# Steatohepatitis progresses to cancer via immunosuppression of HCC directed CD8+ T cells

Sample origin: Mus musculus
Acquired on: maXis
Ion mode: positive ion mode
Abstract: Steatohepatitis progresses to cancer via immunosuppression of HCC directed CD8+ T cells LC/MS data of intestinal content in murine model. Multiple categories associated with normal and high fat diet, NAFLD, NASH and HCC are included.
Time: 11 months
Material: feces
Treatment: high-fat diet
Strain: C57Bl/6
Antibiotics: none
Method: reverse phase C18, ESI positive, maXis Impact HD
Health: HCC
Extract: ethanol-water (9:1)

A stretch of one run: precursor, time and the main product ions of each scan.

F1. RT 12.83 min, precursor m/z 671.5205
101.0694,0.02
109.0981,0.03
130.0884,0.02
132.0958,0.02
175.1496,0.02
180.0703,0.02
207.1366,0.04
209.1826,0.02
213.1396,0.02
223.1282,0.04
239.0395,0.02
239.1319,0.03
285.2417,0.02
295.2379,0.03
301.2761,0.03
303.1935,0.03
307.2541,0.02
333.2766,0.02
339.2862,0.03
347.2583,0.06
363.2471,0.02
364.2668,0.05
365.2237,0.02
391.2809,0.02
428.3752,0.02
469.3730,0.02
512.4580,0.02
519.2988,0.02
596.6131,0.02
611.9097,0.03
650.6091,0.02
667.5073,0.02
667.9672,0.02
669.4396,0.04
669.5076,0.28
671.5246,1.00

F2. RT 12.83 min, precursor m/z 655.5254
93.0670,0.03
101.0668,0.04
121.1021,0.04
163.1476,0.04
175.1041,0.03
176.7905,0.04
186.9847,0.03
189.1075,0.04
262.2502,0.03
263.2415,0.03
264.1993,0.05
289.2560,0.03
295.2353,0.04
309.9195,0.04
331.2087,0.03
333.2782,0.04
345.2301,0.03
358.3324,0.04
359.2690,0.04
430.9511,0.04
459.3414,0.03
503.4253,0.04
538.4819,0.04
557.5324,0.04
560.4286,0.03
586.8694,0.03
589.5070,0.03
619.4042,0.03
641.5404,0.03
651.8561,0.03
652.4992,0.07
652.5644,0.06
652.6036,0.03
653.1913,0.03
653.5176,0.32
655.5254,1.00

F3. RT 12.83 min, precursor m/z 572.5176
85.1001,0.08
95.0843,0.11
161.1282,0.06
184.1636,0.07
201.1539,0.05
219.0940,0.06
219.1340,0.08
238.0731,0.06
253.2753,0.05
258.1004,0.05
265.2433,0.05
272.2606,0.05
282.2811,0.20
289.1791,0.09
291.1899,0.05
301.2730,0.08
302.3019,0.05
313.2696,0.05
334.3167,0.05
361.2427,0.07
468.1443,0.05
470.4033,0.06
503.2216,0.05
517.4532,0.10
554.5109,0.18
555.5259,0.08
557.5080,0.05
569.3043,0.05
569.3518,0.05
569.4235,0.18
569.4925,0.56
569.5795,0.18
570.4069,0.08
570.4822,0.13
570.5803,0.08
572.5178,1.00

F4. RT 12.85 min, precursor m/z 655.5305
107.0842,0.07
163.1494,0.05
176.1181,0.10
185.9436,0.04
191.1423,0.04
247.1773,0.06
270.2733,0.04
275.1675,0.05
294.2231,0.05
294.3142,0.03
326.2914,0.05
329.2955,0.05
330.2433,0.05
346.2393,0.04
359.3145,0.05
447.4156,0.05
519.3930,0.06
539.6072,0.06
545.8803,0.06
555.4332,0.04
568.4689,0.04
588.4881,0.04
608.3885,0.03
610.1167,0.04
618.5108,0.04
619.5302,0.05
638.5093,0.08
641.5476,0.03
652.4302,0.05
652.4915,0.14
652.5322,0.08
653.2125,0.06
653.4227,0.05
653.4574,0.10
653.5125,0.31
655.5273,1.00

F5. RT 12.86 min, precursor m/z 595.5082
81.0688,0.05
85.0972,0.01
87.0202,0.02
121.1004,0.02
135.1157,0.02
142.9363,0.02
149.1331,0.02
151.1158,0.02
234.8924,0.02
236.8614,0.02
247.2020,0.02
254.1703,0.02
262.2626,0.01
267.9430,0.02
285.1493,0.02
310.3209,0.02
312.1985,0.01
313.2776,0.02
335.3198,0.02
387.0503,0.01
405.3831,0.01
517.4742,0.02
529.4863,0.03
530.4770,0.02
575.5439,0.04
576.5429,0.05
576.5800,0.02
578.5848,0.02
580.4790,0.01
580.5593,0.03
583.3582,0.02
592.5490,0.02
593.2791,0.02
593.4147,0.02
593.4834,0.16
595.5062,1.00

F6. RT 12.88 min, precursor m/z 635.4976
116.0701,0.08
117.0716,0.07
141.1613,0.05
150.1342,0.05
213.1929,0.06
219.1386,0.05
235.1318,0.11
245.2186,0.05
250.2479,0.05
253.2599,0.05
261.2834,0.05
264.2672,0.17
268.2742,0.09
271.2207,0.17
272.2279,0.08
285.2376,0.07
307.2533,0.05
330.2526,0.13
331.2594,0.10
339.3088,0.05
359.2188,0.07
364.2704,0.07
410.3685,0.06
493.3803,0.11
534.3854,0.08
535.3814,0.06
572.5127,0.07
615.5511,0.09
617.5874,0.05
632.4174,0.09
632.5446,0.09
633.1486,0.10
633.4182,0.08
633.4608,0.09
633.5115,0.45
635.5006,1.00

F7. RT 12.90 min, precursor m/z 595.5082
83.0833,0.04
85.0978,0.04
95.0843,0.04
107.0837,0.03
111.0252,0.04
135.0782,0.03
166.1372,0.06
191.1044,0.03
219.2086,0.04
225.1644,0.02
253.2504,0.03
266.2846,0.08
269.2239,0.03
274.0665,0.03
282.2762,0.03
284.2995,0.03
285.2960,0.04
289.2192,0.03
291.1668,0.03
303.1711,0.03
313.2826,0.04
314.2840,0.04
315.2657,0.04
315.3042,0.03
332.2784,0.04
334.2489,0.04
362.3354,0.03
404.3885,0.04
431.3868,0.03
529.4955,0.05
547.5068,0.03
557.5161,0.03
559.5921,0.03
580.5436,0.04
593.4922,0.09
595.5110,1.00

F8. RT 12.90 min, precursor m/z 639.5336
81.0752,0.07
97.0993,0.06
111.0795,0.09
121.1024,0.05
133.0977,0.05
135.0632,0.05
137.1303,0.06
205.1623,0.05
215.1737,0.04
222.1853,0.04
233.1606,0.04
266.2733,0.04
282.2771,0.09
283.2757,0.04
285.2382,0.05
319.2251,0.04
330.2522,0.07
331.2445,0.05
336.3230,0.06
339.2952,0.04
420.3639,0.04
447.2544,0.04
481.6850,0.04
545.4909,0.06
555.5161,0.06
618.6329,0.06
625.5950,0.06
635.4158,0.04
636.1428,0.04
636.4203,0.06
636.5088,0.23
636.5609,0.04
637.4468,0.06
637.5167,0.61
637.6656,0.04
639.5295,1.00

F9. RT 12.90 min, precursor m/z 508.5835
137.1332,0.02
178.0060,0.03
184.0629,0.03
210.9796,0.03
211.1879,0.04
240.2638,0.03
245.2326,0.03
284.2889,0.03
285.3433,0.03
391.4243,0.04
420.5147,0.01
426.3836,0.02
468.3333,0.02
492.4749,0.02
506.5593,0.03
506.8161,0.01
508.5800,1.00

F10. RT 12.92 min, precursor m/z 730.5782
97.1005,0.05
117.0934,0.05
184.0746,0.55
265.2082,0.05
295.3198,0.06
311.2628,0.07
337.2769,0.10
339.0193,0.05
339.2901,1.00
340.2944,0.37
367.3217,0.14
390.2767,0.18
391.2859,0.05
392.2917,0.43
393.2971,0.07
462.2958,0.09
545.4855,0.06
557.4930,0.05
577.5204,0.06
587.4981,0.21
587.5418,0.14
588.5334,0.08
589.5519,0.19
590.5577,0.19
591.5284,0.14
593.5295,0.06
658.2353,0.07
684.4594,0.08
686.4077,0.05
686.4489,0.09
727.5071,0.06
727.5501,0.18
727.5982,0.07
728.4937,0.09
728.5566,0.38
730.5728,0.43

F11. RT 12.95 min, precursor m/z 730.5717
88.0728,0.08
99.0398,0.12
109.1004,0.10
135.1131,0.11
147.1125,0.10
149.1322,0.10
179.1501,0.10
181.0256,0.09
184.0739,0.62
185.0763,0.25
267.2722,0.13
292.7007,0.13
294.3300,0.17
307.2996,0.14
308.2969,0.08
309.3005,0.11
335.9996,0.11
337.2716,0.15
339.2856,1.00
340.2926,0.49
341.3049,0.15
390.2791,0.12
392.2929,0.33
393.2961,0.12
432.2953,0.08
462.2999,0.19
584.7151,0.09
587.4958,0.16
587.5372,0.19
589.5565,0.24
590.5582,0.15
591.5239,0.09
603.5559,0.08
686.4435,0.25
728.5640,0.49
730.5643,0.89

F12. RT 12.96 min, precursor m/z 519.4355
106.0642,0.04
131.0848,0.03
135.0030,0.02
165.0835,0.03
184.0708,0.03
229.2163,0.04
231.0316,0.04
239.0663,0.02
316.2947,0.03
384.6939,0.01
384.7845,0.03
386.6979,0.01
437.2162,0.03
495.8394,0.03
507.4070,0.04
509.7782,0.03
515.3819,0.02
516.4026,0.06
517.3536,0.03
517.3952,0.05
517.4640,0.02
517.5043,0.06
519.4381,1.00

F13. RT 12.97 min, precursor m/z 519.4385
123.1096,0.04
137.1091,0.04
191.1738,0.05
194.1708,0.04
223.2388,0.04
324.2116,0.07
464.5203,0.05
480.2847,0.05
501.2918,0.06
502.3959,0.03
516.3613,0.04
516.4250,0.04
516.5065,0.04
517.3775,0.03
517.4775,0.06
517.5309,0.10
519.4366,1.00

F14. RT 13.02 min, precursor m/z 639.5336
85.1016,0.03
87.0891,0.04
88.1127,0.04
116.1084,0.05
133.1042,0.05
139.1118,0.03
155.1052,0.04
195.1183,0.03
237.2258,0.03
264.2342,0.04
273.2238,0.03
281.2471,0.04
298.2847,0.04
318.3075,0.05
329.2358,0.03
332.2781,0.03
340.3574,0.04
348.2882,0.05
355.2658,0.03
385.2926,0.04
439.3710,0.03
509.4620,0.05
543.3814,0.04
545.4911,0.07
550.5399,0.03
604.6198,0.06
605.4510,0.03
623.4717,0.04
627.4024,0.04
633.2619,0.03
636.4551,0.03
636.5037,0.13
636.5427,0.06
637.5120,0.70
637.5699,0.06
639.5303,1.00

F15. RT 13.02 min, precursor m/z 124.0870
107.0489,0.02
124.0870,1.00

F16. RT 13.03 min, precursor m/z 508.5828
85.0999,0.03
102.8616,0.03
142.9399,0.03
224.2394,0.02
228.2318,0.03
236.2322,0.04
254.2064,0.03
264.2677,0.07
270.3181,0.02
282.2862,0.07
327.0533,0.02
348.7915,0.02
397.3209,0.03
414.2565,0.02
416.7722,0.03
474.4632,0.02
489.4216,0.02
492.3921,0.02
492.4737,0.10
493.2959,0.05
493.4781,0.12
508.5833,1.00

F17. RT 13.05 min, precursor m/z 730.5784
124.0167,0.07
150.0343,0.07
151.1456,0.06
177.1629,0.08
184.0749,0.58
215.1422,0.10
219.2197,0.06
240.9983,0.06
241.0557,0.07
294.3090,0.07
295.3263,0.07
297.1914,0.07
307.3052,0.09
339.2879,1.00
340.2971,0.37
390.2800,0.07
392.2928,0.16
393.2396,0.05
393.2953,0.07
394.2900,0.06
571.5562,0.07
577.5125,0.06
587.5469,0.10
589.5486,0.26
590.5467,0.07
591.5406,0.14
592.5272,0.07
593.2254,0.06
593.5789,0.08
686.4551,0.07
713.5085,0.06
727.5370,0.14
727.5767,0.08
728.5534,0.19
728.9830,0.10
730.5728,0.55

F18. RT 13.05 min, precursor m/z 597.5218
95.0829,0.04
121.1022,0.03
138.0705,0.03
157.1201,0.03
184.0780,0.04
191.0993,0.03
248.1748,0.03
265.1643,0.03
278.0857,0.03
284.2927,0.04
311.3284,0.03
318.2122,0.03
395.4210,0.03
561.5162,0.04
564.3417,0.03
578.5754,0.04
594.4857,0.04
594.5089,0.05
594.5689,0.05
594.8934,0.04
595.4095,0.03
595.5057,0.85
597.5208,1.00

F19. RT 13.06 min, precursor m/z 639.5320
85.0987,0.03
102.0594,0.03
137.1193,0.03
151.1432,0.03
188.1611,0.04
195.1092,0.05
205.1084,0.03
207.2115,0.03
233.1488,0.03
250.2534,0.04
258.1975,0.04
262.2467,0.03
265.2734,0.04
267.2355,0.03
267.2807,0.03
283.2957,0.04
296.1914,0.03
298.2722,0.03
316.0896,0.04
330.2536,0.05
339.2756,0.04
382.3310,0.03
386.3358,0.04
491.4606,0.03
506.4264,0.03
512.9343,0.03
528.4840,0.08
545.4989,0.06
601.9657,0.03
617.4316,0.04
620.5956,0.04
621.5613,0.03
635.4858,0.03
636.5150,0.33
637.5197,0.83
639.5323,1.00

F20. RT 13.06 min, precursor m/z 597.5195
117.0893,0.03
152.0450,0.04
164.9221,0.03
179.1839,0.03
219.0964,0.03
265.1736,0.03
297.2655,0.03
315.2687,0.03
331.2501,0.03
431.3830,0.03
532.9410,0.03
580.5512,0.04
594.5005,0.10
595.5009,0.87
597.5214,1.00

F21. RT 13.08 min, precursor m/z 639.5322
101.0899,0.02
109.1023,0.03
196.1715,0.02
245.2226,0.03
264.2663,0.04
339.2836,0.04
340.3625,0.02
344.2265,0.02
365.2214,0.03
416.2617,0.02
508.4691,0.02
527.4660,0.03
528.4857,0.02
545.4935,0.02
546.4917,0.03
598.4422,0.02
619.5316,0.02
620.6018,0.02
636.5122,0.10
637.4651,0.16
637.5139,0.64
639.5289,1.00

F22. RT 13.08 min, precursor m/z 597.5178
119.0842,0.03
136.0577,0.04
155.0087,0.03
196.0555,0.04
233.2155,0.03
238.2521,0.04
244.1636,0.02
246.7619,0.03
281.2427,0.03
284.2930,0.02
290.1850,0.03
290.2084,0.03
291.1875,0.03
300.2854,0.03
312.3215,0.03
314.2852,0.07
315.2830,0.03
328.3325,0.03
354.3021,0.04
379.1639,0.03
382.1908,0.04
395.1225,0.03
447.2919,0.03
448.3309,0.04
484.3492,0.03
503.2685,0.03
524.3471,0.03
530.4838,0.05
578.5377,0.03
580.4708,0.03
580.5637,0.04
594.3330,0.03
594.4846,0.06
594.6453,0.04
595.5020,0.74
597.5195,1.00

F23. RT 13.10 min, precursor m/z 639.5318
83.0821,0.02
105.0697,0.02
125.1292,0.02
147.1188,0.02
175.1368,0.03
228.1691,0.02
237.2255,0.02
245.2307,0.02
266.2270,0.02
270.8855,0.02
280.2352,0.02
298.3267,0.03
310.2782,0.02
330.2538,0.03
360.2703,0.02
530.4789,0.02
545.4973,0.03
546.4933,0.02
561.4822,0.03
620.5916,0.02
621.5890,0.02
623.5071,0.02
623.6147,0.02
635.2181,0.02
636.4608,0.03
636.5105,0.13
637.3773,0.02
637.5146,0.56
639.5302,1.00

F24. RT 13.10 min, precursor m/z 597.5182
107.0881,0.05
123.1125,0.03
208.0587,0.02
219.0989,0.02
271.1154,0.02
289.1655,0.02
297.2741,0.03
302.2039,0.03
304.2025,0.03
304.2582,0.02
330.1395,0.03
331.2534,0.02
513.2644,0.03
581.5645,0.03
593.1901,0.02
594.4926,0.08
594.6072,0.03
595.3810,0.06
595.5053,0.71
597.5179,1.00

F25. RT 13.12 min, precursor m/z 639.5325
101.0722,0.05
129.0192,0.03
137.1336,0.02
146.1044,0.02
175.1278,0.03
192.1813,0.02
241.2500,0.02
243.2881,0.03
251.2024,0.02
251.2533,0.02
255.2148,0.02
265.2790,0.03
280.2567,0.02
291.2316,0.02
300.2900,0.02
307.2599,0.02
330.2531,0.04
357.2716,0.02
381.2068,0.03
387.3779,0.03
495.3199,0.02
527.4958,0.02
528.4902,0.03
545.4661,0.03
546.4959,0.04
546.8598,0.02
561.2910,0.03
573.4367,0.03
574.3740,0.02
618.5339,0.02
619.5340,0.02
622.5864,0.03
636.4429,0.04
636.5137,0.11
637.5134,0.56
639.5322,1.00

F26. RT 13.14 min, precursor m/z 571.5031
118.0994,0.03
147.1162,0.02
237.1451,0.03
249.1862,0.03
264.2689,0.10
265.1764,0.01
266.2733,0.04
291.1895,0.02
294.3222,0.03
300.2837,0.03
311.3167,0.02
402.9778,0.04
417.4325,0.01
429.4150,0.03
485.4037,0.02
501.5109,0.02
527.4813,0.03
529.4975,0.01
543.4543,0.01
550.5440,0.04
567.6921,0.02
568.4679,0.02
568.5625,0.04
569.3891,0.04
569.4447,0.04
569.4916,0.13
569.5762,0.10
569.6871,0.02
571.5057,1.00

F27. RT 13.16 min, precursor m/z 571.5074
107.0810,0.04
151.0703,0.02
189.1610,0.02
203.1772,0.02
206.1939,0.02
219.2102,0.02
223.1360,0.02
233.2028,0.04
237.1470,0.03
264.2689,0.06
274.1404,0.03
282.2799,0.02
300.2855,0.03
305.2166,0.02
317.2374,0.02
330.3205,0.02
347.3595,0.03
375.3227,0.03
400.3876,0.02
408.2899,0.02
427.4841,0.03
447.8301,0.02
525.4318,0.02
527.4753,0.04
527.6846,0.02
534.4954,0.02
550.5280,0.06
551.2693,0.02
551.5038,0.02
552.5306,0.03
568.4323,0.03
568.4786,0.03
568.5629,0.13
569.4125,0.06
569.4890,0.25
571.5072,1.00

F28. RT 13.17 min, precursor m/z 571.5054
94.0740,0.02
123.1170,0.02
192.1838,0.01
217.1987,0.02
252.2688,0.01
264.2653,0.03
282.2562,0.02
282.2767,0.01
299.2585,0.02
300.2836,0.03
330.3345,0.02
336.2931,0.02
337.3334,0.02
339.2862,0.01
343.1527,0.02
422.9935,0.03
453.4254,0.02
498.8025,0.02
499.4807,0.02
506.0213,0.02
507.4527,0.02
511.5629,0.01
515.4731,0.02
527.3984,0.01
550.5164,0.07
551.5297,0.04
568.4612,0.04
568.5218,0.02
568.5715,0.06
569.1483,0.02
569.3149,0.04
569.4391,0.05
569.4858,0.11
569.5452,0.04
569.5864,0.04
571.5046,1.00

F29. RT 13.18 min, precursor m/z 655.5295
83.0778,0.05
121.1058,0.04
166.9834,0.04
189.1241,0.04
195.9658,0.03
197.2293,0.03
201.1451,0.04
233.2273,0.10
275.1660,0.05
275.2088,0.03
290.1851,0.06
301.1467,0.05
308.2512,0.04
345.2175,0.06
346.2575,0.04
361.1761,0.04
372.2589,0.04
387.2789,0.04
389.3425,0.04
395.2859,0.04
399.3105,0.05
484.6960,0.04
517.2298,0.04
555.4480,0.04
590.5602,0.07
607.4402,0.04
613.4254,0.04
637.5047,0.06
639.5411,0.05
640.5424,0.04
650.7735,0.03
652.5032,0.12
652.6274,0.06
653.3564,0.07
653.5102,0.67
655.5244,1.00

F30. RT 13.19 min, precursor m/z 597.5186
133.1031,0.05
164.9426,0.05
176.1524,0.03
191.1057,0.04
191.1754,0.05
283.2751,0.03
305.3044,0.04
310.3115,0.09
328.3190,0.07
369.2210,0.03
514.6156,0.05
530.4887,0.02
536.3354,0.04
538.4320,0.05
572.9411,0.04
577.5552,0.04
578.5833,0.04
582.5040,0.04
594.0210,0.07
594.4896,0.09
594.5257,0.04
594.6157,0.06
595.4365,0.07
595.5073,0.76
595.7330,0.03
597.5208,1.00

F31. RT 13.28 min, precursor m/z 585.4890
119.0838,0.07
147.1178,0.10
148.1182,0.05
151.1459,0.12
159.1133,0.09
167.0694,0.06
204.1059,0.07
209.1526,0.10
215.1842,0.07
219.1714,0.08
266.2148,0.06
268.1765,0.07
277.2166,0.07
278.2551,0.09
297.2126,0.07
329.2468,0.05
352.2469,0.08
355.3074,0.09
376.3395,0.11
377.3370,0.06
402.3415,0.11
426.3341,0.06
429.3717,0.10
434.3523,0.06
455.3902,0.06
513.5958,0.05
528.6310,0.06
540.4359,0.05
565.4700,0.07
571.5056,0.10
578.0855,0.06
582.3685,0.10
582.4708,0.07
582.5943,0.05
583.4823,0.23
585.4828,1.00

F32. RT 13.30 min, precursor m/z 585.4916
117.0933,0.49
141.1686,0.45
159.1170,0.32
173.1314,0.43
208.2222,0.36
213.1519,0.32
251.2381,0.32
253.1912,0.25
264.2709,0.32
267.2612,0.35
273.2168,0.26
279.2352,0.32
302.2556,0.33
312.2709,0.36
323.2381,0.38
323.2695,0.39
326.3434,0.38
329.2452,0.35
347.2954,0.48
380.2357,0.36
388.3238,0.25
427.3714,0.25
433.3880,0.25
439.5007,0.36
457.4176,0.56
462.2433,0.29
466.4693,0.38
472.5080,0.26
489.3521,0.46
502.4658,0.38
527.1218,0.42
541.4506,0.52
568.4849,0.26
569.5060,0.49
582.4474,0.29
583.4803,1.00

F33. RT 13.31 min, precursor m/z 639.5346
279.2304,0.01
280.2399,0.01
328.2307,0.01
330.2522,0.02
545.4999,0.02
546.4967,0.01
571.2075,0.02
573.5300,0.01
590.5215,0.01
601.3416,0.01
636.1374,0.02
636.5012,0.03
637.5175,0.36
639.5341,1.00

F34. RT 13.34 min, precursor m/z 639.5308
95.0876,0.01
180.1133,0.01
268.2801,0.01
300.2777,0.01
312.2790,0.01
330.2560,0.01
339.2943,0.02
356.6893,0.01
545.5033,0.01
566.4310,0.01
620.5994,0.01
635.5748,0.01
636.5051,0.02
637.2954,0.01
637.5147,0.31
637.9485,0.01
639.5302,1.00

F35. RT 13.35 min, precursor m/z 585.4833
83.0840,0.05
109.0916,0.03
118.0832,0.05
159.1205,0.07
161.1307,0.05
164.1457,0.06
165.1284,0.07
175.1284,0.07
175.1543,0.07
187.1467,0.03
193.1214,0.06
264.2356,0.08
264.2787,0.05
280.1002,0.04
280.2626,0.05
293.2845,0.04
301.2203,0.06
347.2868,0.07
383.3044,0.08
424.3369,0.05
433.3999,0.04
451.3472,0.05
457.3624,0.05
503.4404,0.04
519.4634,0.05
540.4431,0.08
550.0214,0.09
567.4658,0.06
568.4984,0.05
569.4061,0.03
576.3721,0.05
582.4657,0.09
582.5543,0.18
583.4444,0.14
583.4966,0.13
585.4802,1.00

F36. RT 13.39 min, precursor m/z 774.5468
79.0571,0.07
86.0946,0.06
91.0530,0.05
95.0868,0.06
123.1148,0.06
125.0028,0.06
165.0070,0.10
184.0741,1.00
193.1608,0.08
200.1186,0.06
244.1696,0.10
286.8533,0.05
305.8715,0.07
331.2725,0.05
385.2179,0.08
385.2747,0.28
386.2722,0.11
387.3059,0.06
421.9680,0.07
438.2789,0.06
468.3656,0.07
496.3335,0.08
508.3043,0.08
524.3450,0.07
525.8483,0.06
555.3967,0.10
583.9042,0.07
591.5286,0.06
633.5430,0.11
634.5221,0.07
641.4468,0.06
770.5986,0.10
771.5947,0.11
772.5409,0.09
772.6292,0.16
774.5493,0.36

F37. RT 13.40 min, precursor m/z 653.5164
103.0547,0.03
149.1107,0.03
151.0950,0.04
161.0928,0.03
180.1963,0.03
211.0813,0.05
222.2340,0.05
246.1947,0.05
248.2444,0.03
259.2155,0.04
289.1884,0.03
307.2720,0.05
324.3022,0.04
329.1920,0.03
330.2645,0.04
339.2226,0.04
343.2092,0.04
344.2299,0.03
346.2301,0.04
346.2537,0.06
347.2578,0.07
397.2777,0.03
415.2918,0.03
415.3547,0.03
433.3646,0.03
555.7231,0.04
566.5828,0.04
584.4909,0.04
587.9597,0.05
611.4597,0.03
614.4185,0.04
635.5413,0.06
641.0279,0.05
651.0024,0.03
651.5013,0.27
653.5148,1.00

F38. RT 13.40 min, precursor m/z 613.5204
108.8778,0.05
111.1155,0.07
134.9583,0.05
135.1064,0.07
149.1271,0.06
157.1052,0.07
187.1401,0.05
189.1235,0.05
195.1102,0.06
195.1511,0.08
207.2085,0.05
237.1830,0.07
247.2373,0.07
269.2753,0.05
311.3651,0.07
328.3215,0.07
329.2462,0.14
330.0698,0.06
330.1695,0.08
335.3380,0.08
393.3058,0.05
430.3270,0.05
440.3286,0.06
475.4834,0.06
493.5284,0.07
554.5688,0.06
567.4976,0.05
572.5149,0.05
575.4843,0.06
577.4988,0.05
609.7402,0.06
610.4308,0.08
610.5042,0.23
610.6164,0.06
611.4942,0.46
613.5162,1.00

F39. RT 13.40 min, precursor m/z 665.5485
90.0537,0.09
133.0892,0.08
137.1370,0.10
150.1246,0.07
171.1226,0.09
185.1352,0.11
262.2217,0.09
273.1894,0.07
276.1628,0.08
282.2862,0.07
298.1891,0.07
309.2713,0.10
330.2569,0.39
331.2180,0.07
331.2597,0.10
334.3097,0.14
355.2330,0.08
358.2808,0.62
446.4461,0.08
452.3264,0.07
460.4367,0.07
479.2817,0.07
505.3822,0.08
523.4663,0.13
573.9694,0.10
596.5200,0.07
598.5248,0.11
632.3003,0.09
641.9194,0.09
645.3952,0.10
646.5812,0.07
648.6288,0.10
662.4710,0.16
662.5292,0.29
663.5432,0.44
665.5482,1.00

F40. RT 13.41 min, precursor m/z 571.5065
82.9803,0.01
122.0578,0.01
123.1142,0.02
149.1450,0.01
175.1451,0.01
215.1196,0.01
219.2111,0.01
237.0804,0.01
265.2510,0.01
266.2824,0.01
267.2801,0.01
284.2955,0.01
300.2878,0.01
314.3435,0.01
317.2402,0.01
333.2892,0.01
334.2303,0.01
340.3011,0.01
343.3249,0.01
367.1519,0.01
409.1670,0.01
505.4902,0.01
521.6375,0.02
527.4741,0.02
530.9585,0.01
552.5514,0.02
553.5296,0.01
568.4519,0.02
568.5381,0.01
568.5707,0.02
569.3201,0.01
569.4189,0.01
569.5009,0.05
569.5698,0.02
571.5058,1.00
